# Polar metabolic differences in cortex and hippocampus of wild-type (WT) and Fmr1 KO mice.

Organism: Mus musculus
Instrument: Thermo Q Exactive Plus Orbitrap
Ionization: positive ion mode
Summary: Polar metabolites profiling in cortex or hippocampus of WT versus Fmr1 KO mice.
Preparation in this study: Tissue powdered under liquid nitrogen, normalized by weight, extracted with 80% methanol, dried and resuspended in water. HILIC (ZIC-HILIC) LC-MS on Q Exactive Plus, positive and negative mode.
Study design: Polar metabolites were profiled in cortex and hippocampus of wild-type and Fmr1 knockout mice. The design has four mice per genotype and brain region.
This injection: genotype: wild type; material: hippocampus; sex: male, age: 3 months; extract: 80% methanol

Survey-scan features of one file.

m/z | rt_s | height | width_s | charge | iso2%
792.000 | 695 | 2.0e5 | 10 | - | -
276.155 | 695 | 1.8e5 | 13 | - | -
715.999 | 696 | 7.1e5 | 16 | - | -
672.728 | 696 | 6.5e5 | 13 | - | -
792.533 | 696 | 6.2e5 | 13 | - | -
792.569 | 696 | 5.9e5 | 12 | - | -
765.446 | 696 | 5.8e5 | 13 | - | -
652.824 | 696 | 5.1e5 | 12 | - | -
739.732 | 696 | 5.0e5 | 30 | 3 | -
652.941 | 696 | 4.7e5 | 13 | - | -
887.677 | 696 | 4.6e5 | 13 | - | -
693.843 | 696 | 4.5e5 | 17 | - | -
715.482 | 696 | 4.2e5 | 14 | - | -
765.516 | 696 | 3.9e5 | 19 | - | -
853.574 | 696 | 3.5e5 | 12 | - | -
652.383 | 696 | 3.4e5 | 12 | 2 | -
672.120 | 696 | 3.3e5 | 13 | - | -
693.092 | 696 | 3.1e5 | 14 | - | -
740.465 | 696 | 2.5e5 | 13 | - | -
742.599 | 696 | 2.4e5 | 13 | - | -
718.514 | 696 | 2.3e5 | 13 | - | -
763.790 | 696 | 1.9e5 | 14 | - | -
715.902 | 698 | 7.1e5 | 16 | - | -
821.962 | 698 | 5.5e5 | 13 | - | -
696.186 | 698 | 5.0e5 | 10 | - | -
715.835 | 698 | 4.5e5 | 13 | - | -
672.819 | 698 | 4.4e5 | 14 | - | -
924.663 | 698 | 3.3e5 | 23 | - | -
767.962 | 698 | 3.1e5 | 13 | - | -
853.381 | 698 | 2.8e5 | 10 | - | -
740.235 | 698 | 2.7e5 | 14 | - | -
924.495 | 698 | 2.6e5 | 9 | - | -
714.808 | 698 | 2.6e5 | 31 | - | -
765.619 | 698 | 2.5e5 | 12 | - | -
715.579 | 698 | 2.1e5 | 9 | - | -
768.100 | 698 | 2.1e5 | 15 | - | -
715.705 | 698 | 2.0e5 | 14 | - | -
739.602 | 698 | 1.6e5 | 16 | 2 | -
739.665 | 699 | 5.4e5 | 17 | 3 | -
742.399 | 699 | 5.0e5 | 13 | - | -
